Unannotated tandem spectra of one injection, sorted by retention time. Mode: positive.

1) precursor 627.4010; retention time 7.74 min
FAINT (up to 10%): 622.352, 621.460, 611.170, 606.711, 599.912, 598.906, 598.398, 572.010, 547.708, 424.890, 419.222, 409.196, 408.252, 391.241, 389.240, 373.232, 372.192, 348.286, 348.251, 331.223, 325.225, 313.201, 305.240, 272.033, 201.012, 186.140, 184.036, 175.136, 174.072, 155.068, 151.093, 124.085, 117.089, 103.033, 99.077
INTENSE (over 40%): 627.400

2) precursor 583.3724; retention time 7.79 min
FAINT (up to 10%): 580.595, 554.877, 547.866, 516.342, 510.720, 508.453, 508.355, 505.348, 505.288, 428.837, 408.263, 403.242, 400.353, 390.246, 389.215, 382.832, 370.085, 331.213, 331.179, 317.181, 301.142, 284.136, 269.093, 262.917, 255.165, 249.057, 243.951, 240.924, 219.104, 163.116, 137.105, 123.123, 103.043, 68.012
MODERATE (10 to 40%): 554.375
INTENSE (over 40%): 583.374

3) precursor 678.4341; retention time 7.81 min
FAINT (up to 10%): 670.429, 644.929, 644.440, 643.929, 643.423, 631.425, 621.513, 611.046, 589.756, 563.332, 484.986, 483.989, 463.314, 447.247, 432.835, 400.281, 377.205, 371.302, 369.871, 352.250, 310.906, 218.049, 201.096, 189.113, 189.017, 175.129, 175.030, 173.076, 148.935, 146.127, 142.939, 133.087, 117.091
MODERATE (10 to 40%): 642.917, 642.429
INTENSE (over 40%): 678.436

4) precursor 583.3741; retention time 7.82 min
FAINT (up to 10%): 581.349, 576.326, 555.406, 554.882, 547.370, 547.335, 528.332, 525.316, 447.340, 447.289, 420.830, 418.200, 389.230, 380.169, 360.227, 331.227, 328.085, 314.196, 307.215, 301.146, 279.221, 252.151, 244.032, 231.139, 205.153, 199.802, 193.026, 175.130, 175.036, 166.154, 128.953, 120.081, 108.086, 83.047
MODERATE (10 to 40%): 554.377
INTENSE (over 40%): 583.374

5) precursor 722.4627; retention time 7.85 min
FAINT (up to 10%): 720.691, 714.189, 711.339, 693.961, 693.451, 686.482, 686.427, 685.794, 666.909, 662.536, 640.214, 595.356, 562.127, 491.167, 435.230, 377.182, 375.228, 331.207, 329.881, 327.200, 229.164, 224.130, 219.119, 197.116, 181.089, 164.082, 135.120, 117.090, 107.053, 103.040, 89.060
INTENSE (over 40%): 722.459

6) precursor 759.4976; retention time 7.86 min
FAINT (up to 10%): 756.466, 756.388, 751.780, 722.058, 697.411, 692.778, 635.735, 618.418, 588.826, 584.305, 558.771, 542.959, 497.243, 480.780, 432.262, 418.815, 411.790, 410.110, 393.222, 388.870, 373.244, 331.212, 324.068, 312.960, 255.161, 255.067, 244.958, 233.187, 226.960, 211.018, 188.095, 180.103, 175.124, 133.083, 116.076
INTENSE (over 40%): 759.497

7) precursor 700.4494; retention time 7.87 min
FAINT (up to 10%): 693.683, 673.491, 672.431, 671.952, 671.451, 670.955, 664.493, 640.399, 623.449, 545.718, 515.273, 465.088, 447.291, 395.203, 389.250, 387.186, 373.233, 371.234, 346.951, 339.231, 334.151, 327.233, 313.199, 289.137, 256.169, 211.012, 200.162, 186.123, 158.959, 151.076, 118.092, 117.089, 103.035, 87.043
INTENSE (over 40%): 700.448

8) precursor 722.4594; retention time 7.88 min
FAINT (up to 10%): 720.227, 719.485, 702.939, 693.961, 693.454, 686.443, 678.199, 648.444, 606.765, 557.911, 551.303, 487.316, 447.299, 434.251, 429.272, 393.241, 377.178, 374.254, 373.228, 371.253, 355.208, 349.191, 327.226, 319.142, 271.067, 261.106, 240.924, 175.132, 174.127, 167.108, 157.124, 147.069, 110.038, 108.107, 108.084
INTENSE (over 40%): 722.461

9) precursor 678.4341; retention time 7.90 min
FAINT (up to 10%): 668.043, 665.420, 663.959, 650.432, 649.932, 649.422, 642.933, 638.367, 637.381, 578.031, 574.901, 553.337, 464.259, 445.257, 427.200, 405.209, 388.231, 361.731, 352.878, 351.247, 313.197, 309.227, 305.243, 305.135, 281.165, 257.163, 225.089, 157.119, 157.097, 131.063, 117.090, 117.057, 108.087, 99.083
INTENSE (over 40%): 678.435

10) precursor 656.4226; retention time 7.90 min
FAINT (up to 10%): 654.551, 651.849, 651.394, 631.061, 627.916, 627.415, 621.419, 620.901, 620.403, 596.749, 596.396, 447.323, 447.290, 395.116, 378.337, 314.206, 303.147, 300.882, 187.046, 175.131, 158.928, 158.127, 117.088, 106.064, 87.039
INTENSE (over 40%): 656.421

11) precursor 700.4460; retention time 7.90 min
FAINT (up to 10%): 693.971, 692.384, 681.404, 671.945, 671.439, 669.364, 664.926, 642.065, 606.774, 566.830, 565.318, 449.232, 447.292, 441.193, 427.837, 389.240, 373.234, 371.247, 357.106, 334.151, 328.236, 327.228, 324.215, 315.140, 296.208, 275.111, 273.171, 251.189, 196.015, 157.117, 131.072, 103.041, 99.081, 90.972, 87.047
INTENSE (over 40%): 700.446

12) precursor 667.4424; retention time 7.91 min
MODERATE (10 to 40%): 664.906, 645.399, 643.673, 466.499, 461.238, 429.276, 399.264, 389.252, 371.237, 322.874, 316.193, 289.129, 286.143, 175.138, 147.064, 133.086, 121.050, 117.096, 115.076, 103.074
INTENSE (over 40%): 665.435, 664.405, 663.917, 637.374, 579.332, 521.286, 463.250, 405.210, 387.214, 347.169, 339.217, 233.171, 154.976, 103.039

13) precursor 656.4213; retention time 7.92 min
FAINT (up to 10%): 654.913, 652.388, 651.393, 648.970, 628.421, 627.930, 627.483, 627.417, 620.406, 611.366, 596.730, 590.587, 563.083, 507.302, 477.268, 458.317, 419.226, 406.799, 405.244, 389.247, 379.332, 361.181, 331.201, 330.249, 327.226, 303.139, 273.961, 249.176, 245.099, 175.140, 147.066, 120.077, 117.090, 108.085, 99.079
INTENSE (over 40%): 656.420

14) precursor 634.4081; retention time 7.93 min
FAINT (up to 10%): 632.765, 631.091, 619.306, 606.913, 605.905, 605.402, 598.917, 598.393, 572.034, 547.730, 546.972, 503.165, 491.285, 472.806, 435.246, 389.244, 388.654, 361.118, 357.189, 317.198, 317.155, 301.139, 241.999, 233.179, 226.952, 158.970, 117.090, 115.073, 109.097, 105.045, 103.038, 87.041
INTENSE (over 40%): 634.408

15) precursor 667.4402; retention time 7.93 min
MODERATE (10 to 40%): 665.911, 665.418, 627.891, 579.335, 521.295, 477.299, 463.261, 438.782, 405.211, 389.257, 373.229, 311.194, 268.080, 256.102, 233.180, 222.991, 222.961, 163.095, 157.102, 145.010, 138.052, 121.105, 115.077
INTENSE (over 40%): 665.020, 664.902, 664.402, 638.377, 487.235, 448.284, 347.160, 117.092, 103.036

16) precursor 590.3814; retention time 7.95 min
FAINT (up to 10%): 564.844, 555.894, 554.521, 533.058, 532.999, 532.691, 506.342, 499.870, 487.341, 472.046, 423.212, 412.807, 393.213, 383.214, 371.295, 315.105, 313.197, 301.148, 299.185, 188.035, 159.124, 158.102, 151.112, 117.087
MODERATE (10 to 40%): 555.375, 554.467, 553.136, 499.293, 411.358, 389.254
INTENSE (over 40%): 590.378, 554.873, 554.368

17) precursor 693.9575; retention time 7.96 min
FAINT (up to 10%): 670.213, 657.458, 657.412, 640.943, 583.487, 548.871, 433.849, 367.253, 364.159, 321.208, 281.895, 261.115, 218.936, 157.102, 132.985
MODERATE (10 to 40%): 657.923, 656.925, 656.828, 656.424, 523.319, 456.880, 413.272, 404.864, 345.205, 329.209, 265.182, 238.803, 215.176, 205.106, 137.099, 117.094, 99.081, 89.062, 81.066
INTENSE (over 40%): 693.955, 692.430

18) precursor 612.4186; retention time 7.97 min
MODERATE (10 to 40%): 596.491, 576.379, 574.309, 552.283, 485.276, 461.805, 461.284, 391.379, 390.251, 375.251, 305.900, 299.195, 289.198, 273.126, 271.096, 240.931, 215.147, 180.130, 157.123, 152.050, 123.117, 117.061, 103.040, 89.058
INTENSE (over 40%): 592.032, 583.891, 583.393, 573.347, 552.031, 335.247, 317.669, 121.052, 117.090, 108.083, 107.090, 87.043

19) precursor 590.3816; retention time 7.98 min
FAINT (up to 10%): 586.988, 557.352, 555.124, 430.844, 429.282, 387.236, 365.145, 339.910, 271.011, 259.057, 205.048, 162.991
MODERATE (10 to 40%): 555.388, 552.878, 533.040, 528.778, 495.820, 480.806, 445.260, 411.358, 373.227, 315.229, 315.193, 273.267, 242.946, 223.122, 221.199, 175.133, 144.077, 116.070
INTENSE (over 40%): 590.381, 554.871, 554.379

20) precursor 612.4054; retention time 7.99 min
MODERATE (10 to 40%): 583.897, 568.445, 554.351, 545.365, 505.296, 495.953, 481.216, 460.140, 455.504, 398.069, 395.135, 390.215, 387.960, 362.817, 357.238, 333.236, 331.178, 327.233, 301.136, 283.044, 274.883, 233.177, 231.157, 195.136, 175.130, 165.087, 164.923, 132.975, 121.096, 108.082, 99.082, 97.065, 93.070, 85.099
INTENSE (over 40%): 583.396, 157.121

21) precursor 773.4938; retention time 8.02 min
FAINT (up to 10%): 751.436, 745.491, 741.968, 738.484, 737.809, 684.352, 669.241, 638.750, 588.246, 563.397, 506.354, 455.075, 447.314, 389.245, 363.154, 356.847, 352.265, 342.035, 325.210, 321.144, 294.943, 292.092, 271.152, 211.156, 177.123, 175.133, 151.067, 148.965, 144.070, 133.082, 115.076
MODERATE (10 to 40%): 329.238, 117.088
INTENSE (over 40%): 773.490

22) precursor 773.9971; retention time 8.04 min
FAINT (up to 10%): 772.126, 770.486, 748.469, 744.661, 733.404, 683.427, 639.297, 636.395, 617.244, 603.834, 522.872, 507.660, 505.263, 481.390, 442.797, 441.339, 374.230, 371.254, 363.173, 357.219, 329.292, 325.892, 301.124, 268.048, 243.073, 241.029, 215.144, 188.104, 187.144, 168.107, 157.124, 151.063, 131.077, 115.074
MODERATE (10 to 40%): 117.091
INTENSE (over 40%): 773.997

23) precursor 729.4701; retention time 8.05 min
FAINT (up to 10%): 727.443, 722.762, 700.479, 700.462, 700.446, 693.480, 661.441, 620.364, 565.318, 560.529, 532.131, 508.283, 507.279, 500.795, 480.867, 473.165, 459.168, 448.458, 447.299, 403.182, 381.193, 300.900, 275.157, 265.256, 261.118, 235.115, 233.180, 210.037, 175.130, 175.007, 157.109, 139.079, 118.092, 117.090, 108.083
INTENSE (over 40%): 729.467

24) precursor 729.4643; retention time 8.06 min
FAINT (up to 10%): 727.720, 727.478, 708.551, 700.463, 693.974, 692.980, 691.465, 651.381, 635.136, 605.574, 526.728, 507.271, 487.325, 487.230, 483.328, 447.283, 391.185, 361.231, 356.239, 333.150, 331.206, 320.919, 303.214, 281.971, 233.174, 217.073, 215.100, 213.015, 175.134, 166.125, 157.126, 137.115, 117.089, 99.081, 97.078
INTENSE (over 40%): 729.466

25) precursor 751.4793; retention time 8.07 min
FAINT (up to 10%): 747.511, 745.018, 723.472, 722.972, 722.463, 713.492, 700.983, 667.401, 523.308, 468.157, 454.324, 447.284, 440.378, 435.217, 421.222, 389.253, 377.181, 349.182, 331.221, 326.218, 313.207, 305.225, 301.217, 207.125, 177.122, 175.131, 157.103, 151.071, 137.112, 131.075, 117.093, 108.088, 103.078, 103.041, 99.082
INTENSE (over 40%): 751.479

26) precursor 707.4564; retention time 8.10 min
FAINT (up to 10%): 705.809, 704.432, 695.414, 679.469, 678.956, 678.471, 671.459, 657.434, 637.484, 618.124, 579.324, 521.291, 516.347, 463.265, 405.210, 403.219, 397.899, 376.214, 340.743, 319.173, 291.219, 279.128, 247.206, 205.104, 177.133, 157.125, 133.078, 108.085, 103.037, 87.044, 79.063
INTENSE (over 40%): 707.455

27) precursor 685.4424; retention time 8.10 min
FAINT (up to 10%): 683.421, 683.001, 676.046, 668.742, 656.937, 656.438, 651.382, 649.433, 630.073, 625.403, 607.004, 600.021, 535.308, 420.227, 419.215, 389.258, 389.203, 369.389, 361.188, 350.693, 345.234, 325.208, 316.989, 313.201, 310.867, 303.143, 233.176, 206.143, 175.136, 166.136, 131.068, 117.092, 108.085, 103.038, 79.068
INTENSE (over 40%): 685.442

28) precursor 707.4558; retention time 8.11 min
FAINT (up to 10%): 705.453, 678.957, 678.451, 676.181, 650.069, 643.270, 606.838, 579.343, 575.129, 563.385, 521.295, 463.264, 405.206, 389.250, 343.217, 249.921, 233.175, 213.111, 197.113, 188.068, 175.136, 165.079, 147.100, 121.092, 119.101, 118.094, 117.093, 108.086, 103.038, 99.080, 87.045
INTENSE (over 40%): 707.455

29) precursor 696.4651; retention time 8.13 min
MODERATE (10 to 40%): 637.386, 636.928, 563.399, 520.283, 519.289, 464.248, 463.257, 411.750, 406.220, 387.205, 360.847, 356.123, 335.221, 329.160, 320.866, 317.166, 253.105, 175.139, 161.091, 134.089, 119.092
INTENSE (over 40%): 693.930, 638.368, 521.290, 492.290, 405.209, 347.168, 313.195, 163.097, 117.091, 103.038

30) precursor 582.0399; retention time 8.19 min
MODERATE (10 to 40%): 580.359, 580.017, 579.705, 579.352, 571.863, 571.352, 538.032, 468.231, 438.283, 404.729, 387.233, 385.834, 371.249, 330.141, 327.175, 298.903, 280.918, 262.901, 244.884, 202.104, 164.941, 132.844, 79.049
INTENSE (over 40%): 582.042, 563.376, 522.686, 325.205, 117.089, 103.037

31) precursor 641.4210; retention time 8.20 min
FAINT (up to 10%): 639.411, 620.098, 618.703, 613.927, 613.411, 612.918, 612.410, 605.404, 583.910, 582.057, 581.383, 559.668, 525.850, 489.815, 462.267, 451.259, 447.340, 389.249, 389.215, 365.100, 331.172, 315.200, 300.884, 267.056, 227.952, 213.123, 186.126, 175.132, 159.136, 147.989, 117.061, 115.074, 108.085, 99.081, 97.067
INTENSE (over 40%): 641.417

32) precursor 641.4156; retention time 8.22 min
FAINT (up to 10%): 639.899, 639.406, 633.490, 613.416, 612.410, 606.417, 592.395, 574.904, 554.376, 545.378, 505.312, 477.306, 448.017, 437.210, 429.245, 404.245, 389.253, 389.213, 388.239, 382.728, 380.743, 375.212, 373.231, 372.260, 343.224, 331.174, 327.214, 315.187, 233.189, 189.039, 157.099, 137.896, 115.073, 104.994
MODERATE (10 to 40%): 612.908
INTENSE (over 40%): 641.417

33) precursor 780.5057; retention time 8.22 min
FAINT (up to 10%): 759.594, 758.165, 752.003, 751.502, 743.431, 735.506, 725.437, 715.422, 712.118, 605.081, 598.770, 543.384, 528.862, 527.775, 523.118, 391.186, 387.229, 361.856, 352.923, 335.057, 327.221, 324.874, 323.868, 312.183, 282.072, 274.211, 234.177, 233.177, 186.126, 132.987, 117.093, 108.084, 99.092, 85.101, 68.882
INTENSE (over 40%): 780.502

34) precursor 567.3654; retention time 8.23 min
MODERATE (10 to 40%): 565.685, 565.369, 544.734, 488.315, 414.841, 389.257, 389.207, 375.208, 371.251, 353.701, 351.714, 349.949, 327.227, 322.156, 285.162, 280.975, 278.903, 261.109, 256.125, 255.154, 241.032, 226.948, 203.086, 175.143, 133.097, 95.089
INTENSE (over 40%): 567.358, 158.964

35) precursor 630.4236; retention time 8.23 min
MODERATE (10 to 40%): 622.389, 564.333, 563.393, 543.894, 409.932, 390.266, 390.221, 372.230, 364.925, 358.897, 331.273, 329.199, 301.262, 213.015, 189.130, 175.099, 165.084, 163.004, 158.956, 157.121, 151.098, 124.079, 106.140, 103.035, 99.077
INTENSE (over 40%): 621.408, 621.375, 563.333, 505.302, 447.254, 389.215, 331.170, 177.114, 117.091, 117.053

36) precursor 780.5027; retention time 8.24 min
FAINT (up to 10%): 778.550, 778.453, 776.493, 774.941, 773.243, 751.992, 751.506, 744.940, 743.474, 725.422, 659.801, 607.705, 570.793, 547.944, 538.160, 493.268, 389.252, 378.191, 377.175, 371.241, 367.276, 340.108, 334.155, 319.139, 231.160, 224.132, 197.110, 181.092, 158.045, 117.090, 115.080, 108.084, 103.041, 87.039
INTENSE (over 40%): 780.501

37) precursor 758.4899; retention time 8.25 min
FAINT (up to 10%): 756.450, 755.813, 729.986, 729.485, 722.980, 722.484, 721.934, 711.137, 613.703, 596.704, 536.234, 505.330, 471.199, 430.308, 424.853, 413.882, 391.221, 367.272, 331.135, 317.162, 309.243, 291.220, 244.162, 233.173, 204.161, 186.117, 179.117, 177.119, 175.134, 134.023, 131.088, 128.036, 117.093, 115.074, 108.087
INTENSE (over 40%): 758.490

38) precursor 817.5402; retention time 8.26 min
FAINT (up to 10%): 816.005, 814.990, 814.954, 814.493, 802.486, 781.540, 781.002, 780.490, 741.583, 688.112, 661.932, 608.357, 568.332, 549.118, 535.949, 503.325, 448.311, 397.201, 390.257, 343.220, 339.298, 328.200, 322.870, 304.906, 304.091, 187.052, 186.123, 177.116, 164.941, 157.104, 144.075, 117.092, 88.053, 87.052
INTENSE (over 40%): 817.536

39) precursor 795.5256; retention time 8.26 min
FAINT (up to 10%): 792.494, 792.005, 759.482, 759.212, 758.987, 757.481, 753.470, 697.447, 667.396, 654.695, 458.199, 448.265, 447.537, 443.207, 438.778, 408.227, 405.208, 363.161, 352.116, 313.198, 270.972, 247.938, 247.156, 234.174, 215.141, 199.145, 190.156, 186.125, 175.132, 173.118, 171.118, 158.127, 118.094, 87.043
MODERATE (10 to 40%): 117.091
INTENSE (over 40%): 795.523

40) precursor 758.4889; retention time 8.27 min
FAINT (up to 10%): 756.467, 755.466, 749.487, 730.482, 729.500, 725.461, 715.432, 711.453, 705.862, 603.908, 562.658, 429.275, 419.221, 398.232, 391.192, 390.252, 369.298, 366.130, 331.222, 302.194, 276.108, 215.144, 215.121, 187.147, 177.110, 163.101, 157.120, 157.103, 147.073, 119.094, 117.091, 115.075, 108.090, 103.038, 87.045
INTENSE (over 40%): 758.487

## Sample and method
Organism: Mus musculus
MS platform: maXis
Material: feces
Treatment: drinking water only (control)
Time: day after treatment: d10
Method: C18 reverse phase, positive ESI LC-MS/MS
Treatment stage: Post-treatment
Repository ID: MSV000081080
